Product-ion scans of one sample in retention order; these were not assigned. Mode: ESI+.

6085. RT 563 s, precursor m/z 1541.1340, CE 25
peak_mz	intensity
184.073	100
185.077	7
732.553	4

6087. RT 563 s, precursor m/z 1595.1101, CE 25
peak_mz	intensity
184.073	100
732.553	22

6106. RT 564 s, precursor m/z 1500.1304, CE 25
peak_mz	intensity
86.097	4
184.073	100
185.077	12
767.577	6

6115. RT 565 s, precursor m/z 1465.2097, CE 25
peak_mz	intensity
184.073	100
185.077	7
732.553	13
733.556	13

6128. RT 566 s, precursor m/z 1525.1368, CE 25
peak_mz	intensity
184.073	100
185.077	8
792.589	5
793.592	5

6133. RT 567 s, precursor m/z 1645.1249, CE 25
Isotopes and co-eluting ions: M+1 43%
peak_mz	intensity
184.073	100
758.568	17

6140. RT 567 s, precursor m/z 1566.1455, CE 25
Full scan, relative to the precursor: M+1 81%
peak_mz	intensity
184.073	100
758.568	10
808.584	10

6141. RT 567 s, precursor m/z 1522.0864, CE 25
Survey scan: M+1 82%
peak_mz	intensity
184.073	100
732.553	5
758.568	15

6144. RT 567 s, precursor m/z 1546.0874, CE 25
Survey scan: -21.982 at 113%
peak_mz	intensity
86.097	4
184.073	100
185.076	4
782.567	18

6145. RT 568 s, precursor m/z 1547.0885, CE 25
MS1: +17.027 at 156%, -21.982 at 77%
peak_mz	intensity
86.097	5
184.073	100
185.076	8
782.567	10
783.572	10

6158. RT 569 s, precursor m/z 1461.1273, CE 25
peak_mz	intensity
184.073	100
758.568	7

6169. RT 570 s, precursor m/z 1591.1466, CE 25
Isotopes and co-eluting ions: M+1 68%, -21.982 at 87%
peak_mz	intensity
86.097	4
184.073	100
185.076	6
782.568	5
783.571	5
808.583	4
809.587	5

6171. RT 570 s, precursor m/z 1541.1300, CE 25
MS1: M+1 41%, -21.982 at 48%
peak_mz	intensity
184.073	100
185.077	6

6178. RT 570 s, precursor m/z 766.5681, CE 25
peak_mz	intensity
184.073	100
625.511	9

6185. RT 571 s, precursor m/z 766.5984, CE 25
peak_mz	intensity
184.073	100
577.518	5
625.511	8
766.588	5

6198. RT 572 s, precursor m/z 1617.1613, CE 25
peak_mz	intensity
86.097	4
184.073	100
185.076	6
808.583	10
809.586	11

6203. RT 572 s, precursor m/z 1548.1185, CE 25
peak_mz	intensity
184.073	100
758.568	14
790.573	9

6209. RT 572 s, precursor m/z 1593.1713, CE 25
peak_mz	intensity
184.073	100
185.077	7
758.568	6
759.571	5
834.599	6
835.602	6

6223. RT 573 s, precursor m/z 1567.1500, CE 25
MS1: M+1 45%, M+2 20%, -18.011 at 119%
peak_mz	intensity
184.073	100
185.076	6
758.568	5
759.571	5
808.584	4
809.586	5

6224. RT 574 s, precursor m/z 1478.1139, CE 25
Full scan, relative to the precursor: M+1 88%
peak_mz	intensity
184.073	100
720.553	12
758.568	12
1478.112	5

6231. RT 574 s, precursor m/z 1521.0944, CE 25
peak_mz	intensity
184.073	100
185.077	6
732.552	8
790.573	6

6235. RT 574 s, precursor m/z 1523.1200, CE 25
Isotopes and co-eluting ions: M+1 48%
peak_mz	intensity
184.073	100
185.077	6
732.553	7
733.556	7
790.573	6
791.576	6

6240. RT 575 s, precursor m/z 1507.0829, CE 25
peak_mz	intensity
184.073	100
185.077	6
758.568	9
759.572	6

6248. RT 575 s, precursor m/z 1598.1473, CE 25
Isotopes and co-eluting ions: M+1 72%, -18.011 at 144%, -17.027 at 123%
peak_mz	intensity
86.097	4
184.073	100
790.572	10
808.583	11

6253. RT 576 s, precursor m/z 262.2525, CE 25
peak_mz	intensity
82.066	2
262.252	100

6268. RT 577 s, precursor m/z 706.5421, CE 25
peak_mz	intensity
184.073	100
185.077	14

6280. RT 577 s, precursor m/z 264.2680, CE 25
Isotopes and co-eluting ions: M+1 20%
peak_mz	intensity
82.066	1
264.268	100

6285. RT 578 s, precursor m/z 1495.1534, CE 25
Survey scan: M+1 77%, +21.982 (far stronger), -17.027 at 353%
peak_mz	intensity
184.073	100
705.589	5
790.573	9

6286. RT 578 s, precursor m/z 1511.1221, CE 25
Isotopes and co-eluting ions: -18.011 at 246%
peak_mz	intensity
184.073	100
185.077	6
720.553	7
721.557	5
790.573	6
791.576	7

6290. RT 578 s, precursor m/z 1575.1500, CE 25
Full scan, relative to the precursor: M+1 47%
peak_mz	intensity
184.073	100
185.076	6
758.568	5
759.571	4
816.588	4
817.592	5

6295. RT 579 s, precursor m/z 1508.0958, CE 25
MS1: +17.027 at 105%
peak_mz	intensity
86.097	4
184.073	100
185.077	12
186.077	4
758.567	4
759.571	6

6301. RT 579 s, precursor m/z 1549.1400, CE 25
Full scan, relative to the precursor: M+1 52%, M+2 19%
peak_mz	intensity
184.073	100
185.077	6
758.568	6
759.572	6
790.573	6
791.577	6

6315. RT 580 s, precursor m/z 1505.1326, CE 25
peak_mz	intensity
184.073	100
185.077	7
746.568	4
747.572	5
758.568	5
759.571	5
1505.132	4

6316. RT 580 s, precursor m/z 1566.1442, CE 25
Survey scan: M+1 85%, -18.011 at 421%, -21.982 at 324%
peak_mz	intensity
86.097	4
184.073	100
758.568	9
808.583	9

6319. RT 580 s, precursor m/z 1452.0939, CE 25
peak_mz	intensity
184.073	100
549.487	6
720.553	7
732.552	7
1452.109	4

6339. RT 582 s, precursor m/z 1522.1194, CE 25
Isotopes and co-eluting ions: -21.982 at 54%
peak_mz	intensity
184.073	100
185.077	5
732.553	4

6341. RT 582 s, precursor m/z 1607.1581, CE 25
peak_mz	intensity
86.097	5
184.073	100
185.077	7
790.574	5
791.578	5
816.589	5
817.591	6

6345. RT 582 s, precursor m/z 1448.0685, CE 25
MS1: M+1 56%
peak_mz	intensity
184.073	100
690.542	7
758.568	18

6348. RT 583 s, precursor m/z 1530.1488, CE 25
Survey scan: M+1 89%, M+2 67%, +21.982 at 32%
peak_mz	intensity
184.073	100
746.568	10
784.584	10

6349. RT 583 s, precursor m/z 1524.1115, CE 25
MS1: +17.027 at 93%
peak_mz	intensity
184.073	100
784.584	8

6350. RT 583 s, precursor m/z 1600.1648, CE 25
peak_mz	intensity
184.073	100
784.583	11
816.588	11

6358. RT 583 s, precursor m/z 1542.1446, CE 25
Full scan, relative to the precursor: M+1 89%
peak_mz	intensity
184.073	100
758.568	11
784.583	11

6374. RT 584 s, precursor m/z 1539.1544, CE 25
peak_mz	intensity
86.097	6
184.073	100
185.077	7
792.588	5
793.593	5

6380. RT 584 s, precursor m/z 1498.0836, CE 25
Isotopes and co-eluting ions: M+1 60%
peak_mz	intensity
184.073	100
758.568	16

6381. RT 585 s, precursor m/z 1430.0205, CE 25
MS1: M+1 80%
peak_mz	intensity
95.086	4
184.073	57
313.273	29
549.487	99
599.502	100
690.542	14

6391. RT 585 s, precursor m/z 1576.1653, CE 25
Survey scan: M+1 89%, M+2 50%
peak_mz	intensity
184.073	100
784.583	7
792.588	12

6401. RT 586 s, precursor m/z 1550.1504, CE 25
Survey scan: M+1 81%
peak_mz	intensity
184.073	100
758.568	7
792.588	14

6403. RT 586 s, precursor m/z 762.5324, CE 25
peak_mz	intensity
164.008	6
184.073	100
185.077	9
186.077	10
577.518	33
621.484	12

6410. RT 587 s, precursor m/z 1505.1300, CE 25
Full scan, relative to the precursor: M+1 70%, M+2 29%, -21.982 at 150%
peak_mz	intensity
184.073	100
185.076	7
720.553	4
785.587	4
1505.132	4

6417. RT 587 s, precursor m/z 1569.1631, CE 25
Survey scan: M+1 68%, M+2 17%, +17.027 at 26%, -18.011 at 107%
peak_mz	intensity
184.073	100
185.076	6
784.583	12
785.587	12

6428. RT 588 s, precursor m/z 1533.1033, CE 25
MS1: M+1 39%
peak_mz	intensity
184.073	100
185.076	9
625.518	12
626.521	11
792.589	7
793.592	8

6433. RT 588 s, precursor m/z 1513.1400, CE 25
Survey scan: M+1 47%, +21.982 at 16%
peak_mz	intensity
184.073	100
185.076	7
720.552	4
792.588	7
793.592	9

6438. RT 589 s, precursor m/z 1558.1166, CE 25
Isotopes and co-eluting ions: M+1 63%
peak_mz	intensity
184.073	100
792.589	17

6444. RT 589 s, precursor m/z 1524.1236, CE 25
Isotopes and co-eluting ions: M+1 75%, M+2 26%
peak_mz	intensity
184.073	100
732.553	5
792.589	9

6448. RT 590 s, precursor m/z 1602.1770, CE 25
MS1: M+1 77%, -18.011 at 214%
peak_mz	intensity
86.097	4
184.073	100
784.584	6
818.604	12

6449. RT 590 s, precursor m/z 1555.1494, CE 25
peak_mz	intensity
184.073	100
185.076	7

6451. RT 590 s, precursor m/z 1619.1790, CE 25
peak_mz	intensity
86.097	4
184.073	100
185.076	6
784.583	5
785.586	5
834.599	5
835.603	5

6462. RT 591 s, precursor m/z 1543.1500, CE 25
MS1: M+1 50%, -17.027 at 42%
peak_mz	intensity
184.073	100
185.076	7
758.568	6
759.571	6
784.583	6
785.587	6

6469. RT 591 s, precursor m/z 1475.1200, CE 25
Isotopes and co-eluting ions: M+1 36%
peak_mz	intensity
184.073	100
185.077	6

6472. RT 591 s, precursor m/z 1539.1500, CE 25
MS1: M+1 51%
peak_mz	intensity
184.073	100
185.076	6
793.592	4
819.607	5

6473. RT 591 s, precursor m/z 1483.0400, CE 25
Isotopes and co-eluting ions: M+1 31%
peak_mz	intensity
184.073	100
185.076	7
339.289	7
575.502	20
576.506	16
625.518	18
626.521	18
792.589	6
793.592	7

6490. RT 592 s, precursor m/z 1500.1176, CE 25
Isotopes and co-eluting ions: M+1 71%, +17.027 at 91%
peak_mz	intensity
184.073	100
716.558	9
784.583	11

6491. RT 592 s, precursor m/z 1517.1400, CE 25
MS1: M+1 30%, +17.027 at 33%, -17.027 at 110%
peak_mz	intensity
184.073	100
185.076	7
758.568	7
759.571	7
1517.133	4

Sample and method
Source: Homo sapiens
MS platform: ABI Sciex 6600 TripleTOF
Material: Cultured cells
Genotype: circLARP2 knockout
Strain: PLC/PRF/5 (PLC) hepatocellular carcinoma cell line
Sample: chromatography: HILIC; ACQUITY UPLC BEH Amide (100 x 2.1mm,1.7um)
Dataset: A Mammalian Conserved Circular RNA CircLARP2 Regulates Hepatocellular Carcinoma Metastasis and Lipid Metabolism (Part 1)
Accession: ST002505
